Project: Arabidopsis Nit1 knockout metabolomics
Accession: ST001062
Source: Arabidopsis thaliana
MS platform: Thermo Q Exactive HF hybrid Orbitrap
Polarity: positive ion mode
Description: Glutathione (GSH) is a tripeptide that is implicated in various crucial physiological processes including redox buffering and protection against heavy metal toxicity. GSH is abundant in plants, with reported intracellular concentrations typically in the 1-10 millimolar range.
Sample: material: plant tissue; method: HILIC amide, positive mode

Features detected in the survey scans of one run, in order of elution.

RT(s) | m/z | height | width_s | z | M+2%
873 | 61.0399 | 1.3e6 | 15 | - | -
874 | 88.0758 | 4.4e6 | 5 | - | -
875 | 146.0635 | 8.1e6 | 3 | - | -
875 | 163.1330 | 2.4e6 | 5 | - | -
877 | 74.0965 | 1.1e6 | 1 | - | -
878 | 88.0758 | 4.3e6 | 3 | - | -
878 | 74.0965 | 1.1e6 | 2 | - | -
879 | 118.0652 | 2.0e6 | 5 | - | -
880 | 146.0636 | 8.5e6 | 13 | - | -
882 | 74.0965 | 1.1e6 | 5 | - | -
883 | 163.1330 | 2.4e6 | 13 | - | -
884 | 92.0370 | 1.2e6 | 3 | 1 | -
885 | 130.0500 | 2.4e6 | 20 | - | -
886 | 88.0758 | 4.4e6 | 4 | - | -
886 | 118.0652 | 1.9e6 | 6 | - | -
888 | 170.1177 | 2.7e6 | 19 | - | -
890 | 118.0652 | 1.9e6 | 11 | - | -
891 | 88.0758 | 4.3e6 | 4 | - | -
894 | 61.0399 | 1.2e6 | 8 | - | -
895 | 163.1330 | 2.5e6 | 7 | - | -
896 | 146.0635 | 8.5e6 | 10 | - | -
898 | 88.0758 | 4.4e6 | 3 | - | -
899 | 116.0707 | 1.1e6 | 2 | - | -
